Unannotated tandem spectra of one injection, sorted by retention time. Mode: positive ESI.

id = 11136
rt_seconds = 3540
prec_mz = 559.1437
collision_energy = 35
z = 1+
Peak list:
241.0064 / 138
271.0822 / 269
311.3635 / 194
343.4003 / 134
367.2731 / 143
373.0762 / 192
394.8492 / 108
407.3832 / 120
421.2925 / 229
472.8172 / 154
485.5157 / 184
497.3282 / 243
497.9756 / 133
513.3276 / 153
514.2210 / 134
516.2676 / 117
517.0530 / 127
522.3055 / 186
526.3983 / 135
540.3571 / 754
541.3343 / 999
542.0633 / 150

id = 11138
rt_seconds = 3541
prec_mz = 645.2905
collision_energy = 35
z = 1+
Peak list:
448.3069 / 35
460.2613 / 21
490.2639 / 42
492.2866 / 84
522.2516 / 297
523.3162 / 80
595.3040 / 33
613.2488 / 999

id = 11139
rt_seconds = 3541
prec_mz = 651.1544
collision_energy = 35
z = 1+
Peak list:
271.0701 / 999
403.2708 / 23
433.1414 / 48
475.2520 / 29
519.1330 / 587
565.1871 / 46

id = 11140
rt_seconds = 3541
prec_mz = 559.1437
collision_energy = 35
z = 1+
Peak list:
283.7836 / 135
302.6895 / 277
367.2901 / 135
397.2493 / 203
410.7473 / 223
415.1266 / 144
421.4554 / 207
433.4055 / 287
445.0204 / 175
455.0853 / 144
459.3296 / 243
472.9249 / 347
484.0051 / 145
498.3787 / 354
513.6199 / 156
515.2846 / 181
523.4537 / 176
532.4927 / 292
538.1932 / 210
541.4146 / 847
542.3135 / 999
550.4976 / 140

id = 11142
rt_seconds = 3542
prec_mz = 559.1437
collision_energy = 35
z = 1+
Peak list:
194.0326 / 111
266.0490 / 129
271.1678 / 156
293.2930 / 137
373.1586 / 133
379.3941 / 152
395.2639 / 197
397.1814 / 196
425.2854 / 138
455.6611 / 200
459.3335 / 158
461.6693 / 214
485.6734 / 113
512.2698 / 111
515.2047 / 227
518.9135 / 145
521.3297 / 116
523.3301 / 120
527.0060 / 167
540.1402 / 690
541.3532 / 999
550.5108 / 159

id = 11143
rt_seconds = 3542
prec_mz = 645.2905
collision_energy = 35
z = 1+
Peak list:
448.2820 / 31
460.3060 / 28
490.2510 / 49
492.2469 / 89
522.2611 / 332
523.3328 / 82
595.3707 / 39
613.2488 / 999

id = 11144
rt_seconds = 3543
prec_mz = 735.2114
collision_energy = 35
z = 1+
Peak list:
271.1769 / 999
487.3115 / 66
519.1293 / 365

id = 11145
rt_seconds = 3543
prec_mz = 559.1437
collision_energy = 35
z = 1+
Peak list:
283.1215 / 158
315.2205 / 138
325.2984 / 188
329.1984 / 153
424.7556 / 207
494.3444 / 100
498.5562 / 177
510.2057 / 199
514.5397 / 386
515.5759 / 593
519.0937 / 183
524.2950 / 215
528.5877 / 297
530.7151 / 100
532.5565 / 120
537.5307 / 280
538.2979 / 104
541.3691 / 999
542.3068 / 533
543.1133 / 124
543.7706 / 202
550.9588 / 179

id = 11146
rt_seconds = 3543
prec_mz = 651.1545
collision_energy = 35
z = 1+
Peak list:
271.0827 / 999
403.1299 / 28
433.2471 / 54
475.2042 / 31
519.1359 / 619
565.1146 / 49

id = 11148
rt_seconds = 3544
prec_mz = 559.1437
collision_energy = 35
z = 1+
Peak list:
182.1002 / 84
271.1943 / 87
303.1043 / 104
373.4564 / 105
376.8323 / 133
395.0168 / 99
409.1179 / 197
411.1544 / 167
429.2188 / 88
470.9750 / 83
472.2137 / 135
479.3843 / 99
501.3282 / 157
512.5065 / 124
513.3950 / 216
515.1000 / 262
516.3828 / 95
523.9263 / 93
531.3727 / 126
540.6642 / 547
541.3582 / 999
550.4426 / 130

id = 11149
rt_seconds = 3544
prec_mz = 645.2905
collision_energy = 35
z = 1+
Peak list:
448.2627 / 37
460.1890 / 24
490.2599 / 53
492.2888 / 80
522.2501 / 309
523.3198 / 65
595.2886 / 39
613.2710 / 999

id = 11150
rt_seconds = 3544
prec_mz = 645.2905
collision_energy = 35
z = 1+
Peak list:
448.2435 / 23
460.2873 / 28
480.2439 / 24
490.2612 / 43
492.2903 / 83
522.2534 / 263
523.2586 / 91
613.3317 / 999
614.3740 / 343

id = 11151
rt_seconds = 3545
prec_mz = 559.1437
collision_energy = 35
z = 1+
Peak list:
268.1935 / 125
395.2607 / 217
426.2169 / 310
429.6703 / 233
430.3687 / 195
443.3581 / 167
458.0176 / 114
461.1702 / 174
466.0275 / 112
492.4761 / 123
500.4354 / 128
506.4253 / 107
515.5375 / 260
516.3163 / 202
528.4009 / 142
531.6850 / 281
532.4974 / 331
533.5601 / 150
541.4051 / 999
542.2958 / 851
543.9183 / 116
550.5229 / 115

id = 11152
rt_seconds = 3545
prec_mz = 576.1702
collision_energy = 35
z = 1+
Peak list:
231.0319 / 57
359.0760 / 71
376.6617 / 41
394.3695 / 72
395.1557 / 999
406.4035 / 47
422.4897 / 58
438.3332 / 104
475.2375 / 52
487.6663 / 40
490.6668 / 50
494.7377 / 67
498.4056 / 43
516.1513 / 199
517.1387 / 36
530.5596 / 53
531.4185 / 75
532.6524 / 37
544.2314 / 399
557.2875 / 369
558.4591 / 616
566.3759 / 48

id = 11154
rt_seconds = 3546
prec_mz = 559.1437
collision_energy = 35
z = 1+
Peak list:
287.1977 / 145
375.3129 / 118
387.4680 / 188
395.1749 / 186
397.2996 / 262
405.2928 / 147
409.0389 / 160
424.3077 / 269
486.1946 / 230
502.3049 / 167
511.3163 / 274
513.1552 / 248
514.3940 / 220
515.5156 / 224
522.4329 / 296
523.3346 / 111
529.5179 / 411
530.5028 / 156
531.7248 / 111
540.6458 / 737
541.4133 / 999
550.3687 / 112

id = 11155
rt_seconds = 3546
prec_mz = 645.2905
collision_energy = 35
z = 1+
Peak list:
448.2877 / 30
460.2910 / 28
490.3463 / 55
492.3799 / 84
522.2604 / 303
523.2860 / 67
595.4537 / 36
613.2559 / 999

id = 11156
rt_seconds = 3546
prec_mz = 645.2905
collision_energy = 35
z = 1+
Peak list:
299.1877 / 25
448.2562 / 25
490.3088 / 39
492.3057 / 90
493.3088 / 26
522.2523 / 268
523.2963 / 91
595.3753 / 26
613.3378 / 999
614.2943 / 364

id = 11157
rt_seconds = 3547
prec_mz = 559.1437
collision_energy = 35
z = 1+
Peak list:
377.3735 / 148
401.9598 / 91
412.9639 / 260
416.9628 / 245
476.3852 / 129
485.4202 / 107
501.3682 / 161
513.5693 / 154
514.2620 / 107
515.2720 / 182
517.2460 / 218
518.2609 / 195
521.5961 / 133
523.9005 / 168
525.3740 / 160
527.5210 / 151
528.1822 / 128
528.8345 / 104
541.3578 / 999
542.2681 / 730
543.1064 / 155
551.6860 / 127

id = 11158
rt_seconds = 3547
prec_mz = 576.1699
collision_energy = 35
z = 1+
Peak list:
255.0365 / 58
359.0411 / 122
395.1943 / 999
432.2305 / 49
433.3297 / 124
438.2933 / 102
500.2982 / 54
503.4196 / 54
515.7322 / 116
516.4023 / 151
526.2748 / 46
529.1828 / 46
531.5080 / 53
532.2911 / 75
539.2178 / 72
540.2607 / 57
541.1005 / 114
544.1264 / 718
548.1855 / 44
557.1972 / 144
558.0671 / 333
558.7523 / 679

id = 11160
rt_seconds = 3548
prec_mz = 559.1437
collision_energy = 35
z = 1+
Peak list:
271.7604 / 160
303.3143 / 140
315.3220 / 161
372.8382 / 155
386.3289 / 183
395.3948 / 295
396.9957 / 141
417.4390 / 131
438.1249 / 158
438.8661 / 172
471.1183 / 190
491.0317 / 149
509.8431 / 335
515.2603 / 325
520.1560 / 155
523.2601 / 739
525.9636 / 164
531.6741 / 154
540.3926 / 686
541.2285 / 999
547.8381 / 203
550.7750 / 149

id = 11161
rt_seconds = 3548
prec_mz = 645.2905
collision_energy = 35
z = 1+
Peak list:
448.2617 / 43
460.3522 / 30
490.3157 / 57
492.2273 / 89
522.2595 / 318
523.2988 / 68
595.3821 / 44
613.2895 / 999

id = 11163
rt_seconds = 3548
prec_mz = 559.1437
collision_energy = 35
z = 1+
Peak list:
271.2337 / 290
310.2106 / 192
367.4177 / 147
393.2532 / 117
394.8282 / 143
396.1019 / 248
396.9062 / 174
413.2641 / 164
426.1295 / 232
431.4622 / 107
434.4796 / 140
460.1193 / 140
478.7873 / 121
513.3312 / 108
515.7819 / 233
517.5060 / 161
518.4023 / 181
524.4528 / 108
529.1039 / 303
532.2226 / 369
541.3425 / 999
542.4340 / 754

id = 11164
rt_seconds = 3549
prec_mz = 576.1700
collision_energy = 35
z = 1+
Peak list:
231.1444 / 42
291.0356 / 45
308.6752 / 50
323.3602 / 33
393.1418 / 39
395.1515 / 999
438.3384 / 149
484.3157 / 45
486.4437 / 34
498.3405 / 43
500.2131 / 39
502.5262 / 80
503.3505 / 36
516.2088 / 96
538.4323 / 33
540.2866 / 107
544.1616 / 391
547.8478 / 66
548.5306 / 72
557.2353 / 212
558.4694 / 593
559.4612 / 62

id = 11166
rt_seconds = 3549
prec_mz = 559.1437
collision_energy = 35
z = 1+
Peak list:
376.1439 / 115
383.4464 / 144
394.9459 / 395
396.6813 / 172
424.3818 / 129
455.4587 / 96
469.2818 / 119
477.7059 / 141
478.3367 / 135
479.5447 / 105
487.5071 / 102
491.7103 / 161
492.4662 / 131
505.1171 / 279
509.3740 / 107
513.2959 / 111
523.9357 / 112
529.2906 / 94
531.2150 / 102
540.3083 / 684
541.2171 / 999
544.1257 / 116

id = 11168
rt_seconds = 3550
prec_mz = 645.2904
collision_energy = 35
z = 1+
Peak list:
299.1588 / 25
448.2951 / 30
480.1093 / 33
490.2677 / 47
492.2933 / 82
493.2994 / 24
522.2687 / 307
523.2873 / 89
595.3051 / 34
613.2798 / 999
614.3127 / 374

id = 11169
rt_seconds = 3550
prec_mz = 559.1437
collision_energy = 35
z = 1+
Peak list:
297.2399 / 83
310.7541 / 170
327.1307 / 74
355.6680 / 78
395.3569 / 128
421.3663 / 87
426.4675 / 102
431.3244 / 88
446.0121 / 82
473.5012 / 112
493.4892 / 78
496.3356 / 108
498.4669 / 102
500.4059 / 124
513.2568 / 161
514.3062 / 258
515.6058 / 71
516.4583 / 84
541.3600 / 999
542.3166 / 549
543.4968 / 207
551.2863 / 71

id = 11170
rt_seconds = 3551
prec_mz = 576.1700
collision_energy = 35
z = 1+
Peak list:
395.0660 / 999
438.4511 / 68
452.2657 / 42
475.3939 / 52
484.3854 / 97
497.2277 / 42
498.2590 / 63
514.2626 / 48
515.4893 / 214
516.3259 / 97
517.3401 / 40
523.1768 / 72
531.3469 / 145
539.3621 / 84
540.3665 / 62
544.2980 / 498
547.5159 / 61
548.3726 / 66
552.4257 / 52
557.5096 / 441
558.6116 / 772
567.1055 / 80

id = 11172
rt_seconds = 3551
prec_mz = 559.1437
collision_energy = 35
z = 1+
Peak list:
272.9587 / 104
291.1903 / 154
310.0853 / 109
375.2975 / 106
390.2670 / 161
395.0287 / 181
397.2190 / 319
399.8564 / 120
411.2314 / 106
426.2194 / 109
439.6792 / 134
484.8315 / 97
486.4664 / 107
497.3170 / 187
500.1583 / 146
505.1658 / 98
514.4911 / 217
515.4994 / 149
540.6315 / 522
541.3264 / 999
542.2354 / 143
545.4249 / 166

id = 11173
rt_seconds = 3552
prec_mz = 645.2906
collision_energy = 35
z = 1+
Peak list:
448.3292 / 30
460.2639 / 23
490.3224 / 47
492.2751 / 83
522.2491 / 345
523.3400 / 87
595.3548 / 33
613.2563 / 999

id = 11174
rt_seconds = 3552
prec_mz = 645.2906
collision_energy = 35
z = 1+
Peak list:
448.1509 / 26
490.3110 / 46
491.4813 / 24
492.3011 / 79
493.2634 / 24
522.2437 / 260
523.2911 / 99
595.2809 / 28
613.3422 / 999
614.3312 / 359

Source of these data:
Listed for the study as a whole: Petroselinum crispum, blank sample
Instrument: LTQ-FT (Thermo Fisher Scientific)
Sample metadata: cultivar: Paramount; organism: Petroselinum crispum; tissue: shoot; treatment: cultivation shelf grown
Data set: LC-MS analysis of parsley
